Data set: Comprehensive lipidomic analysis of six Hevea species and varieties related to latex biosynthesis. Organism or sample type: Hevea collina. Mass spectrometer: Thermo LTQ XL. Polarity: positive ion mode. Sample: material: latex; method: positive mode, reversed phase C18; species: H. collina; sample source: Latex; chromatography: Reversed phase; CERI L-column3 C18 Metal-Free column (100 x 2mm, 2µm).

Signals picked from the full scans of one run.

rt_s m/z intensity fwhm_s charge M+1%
1406 647.9 2.3e4 6 - -
1406 647.9 2.3e4 8 - -
1406 647.9 2.2e4 8 - -
1406 647.9 2.1e4 6 - -
1406 648.2 1.9e4 12 - -
1406 708.5 1.8e4 9 1 47
1406 647.0 1.4e4 15 - -
1406 646.8 1.1e4 9 - -
1406 646.7 9.8e3 11 - -
1406 1146.6 9.4e3 13 - -
1406 646.8 9.3e3 9 - -
1408 647.5 1.2e7 4 1 0
1408 648.5 5.1e6 17 1 28
1408 1129.9 2.2e4 19 - -
1408 591.4 1.9e4 8 - -
1408 648.1 1.7e4 11 - -
1408 646.7 7.8e3 15 - -
1409 347.2 3.6e4 15 - -
1409 647.0 1.7e4 15 - -
1409 646.8 1.1e4 11 - -
1409 281.1 8.4e3 31 - -
1411 647.5 8.4e6 10 1 1
1411 648.5 5.0e6 10 - -
1411 940.7 3.4e4 17 1 65
1411 923.7 1.4e4 10 - -
1415 968.8 3.5e4 14 1 73
1415 837.7 2.5e4 14 - -
1415 832.7 1.2e4 13 - -
1415 1011.5 8.5e3 101 - -
1419 886.7 2.9e4 15 1 58
1422 647.5 1.5e6 24 - -
1422 980.3 5.1e4 12 1 81
1422 863.7 4.7e4 19 1 62
1422 858.7 3.7e4 15 1 58
1422 818.7 2.2e4 15 1 51
1422 879.6 1.4e4 20 - -
1422 741.7 1.0e4 15 - -
1426 429.1 1.1e4 34 - -
1426 503.1 7.8e3 24 - -
1439 884.7 2.1e4 17 1 69
1439 906.7 1.7e4 17 - -
1443 699.6 7.4e4 17 1 45
1447 697.2 1.3e4 317 - -
1447 746.5 8.5e3 21 - -
1447 716.2 8.2e3 103 - -
1447 223.1 7.9e3 93 - -
1451 497.2 7.6e3 85 - -
1455 1018.9 7.5e3 12 1 49
1463 1054.3 6.0e4 12 1 95
1463 676.6 8.6e3 24 - -
1463 808.2 7.8e3 77 - -
1463 341.1 7.6e3 36 - -
1467 281.1 7.6e3 36 - -
1471 981.8 3.3e5 20 1 33
1471 952.7 1.8e5 20 1 67
1471 957.7 1.5e5 20 1 59
1471 973.7 1.2e5 20 1 59
1471 865.7 6.7e4 16 1 59
1471 860.7 4.8e4 16 1 51
1471 888.8 4.4e4 16 1 56
1471 840.7 3.2e4 16 1 70
1471 795.6 2.8e4 16 - -
1471 291.2 2.7e4 20 - -
1471 881.7 2.1e4 16 1 55
1471 627.5 2.0e4 16 1 33
1471 397.4 1.3e4 16 - -
1471 595.2 7.9e3 97 - -
1475 750.6 2.5e4 16 - -
1475 1040.8 1.6e4 16 - -
1475 807.2 1.4e4 281 - -
1479 936.7 2.3e5 12 1 73
1479 718.6 1.8e5 20 1 53
1479 690.6 1.4e5 20 1 57
1479 673.6 7.4e4 16 1 48
1479 695.5 3.2e4 16 - -
1479 711.5 2.2e4 16 - -
1479 414.3 1.4e4 16 1 45
1479 205.2 1.1e4 12 - -
1479 467.4 7.6e3 36 - -
1483 453.3 2.1e4 16 - -
1483 481.4 1.4e4 16 - -
1487 971.7 9.9e4 20 1 59
1487 791.2 2.6e4 101 1 59
1487 883.3 1.4e4 210 - -
1491 994.8 2.8e5 20 1 60
1491 951.7 1.5e5 20 - -
1491 987.7 7.6e4 16 1 64
1491 975.7 2.2e4 16 1 65
1491 807.2 1.4e4 20 - -
1491 968.7 1.1e4 24 - -
1491 1004.3 1.0e4 97 - -
1499 1128.3 6.9e4 16 1 110
1499 907.7 4.1e4 20 1 65
1499 715.2 1.8e4 321 - -
1499 704.6 1.3e4 36 1 46
1503 963.7 3.2e5 16 1 59
1503 1008.8 8.4e4 12 1 74
1503 961.7 2.6e4 44 1 76
1503 1006.8 2.1e4 16 - -
1503 427.3 9.8e3 24 - -
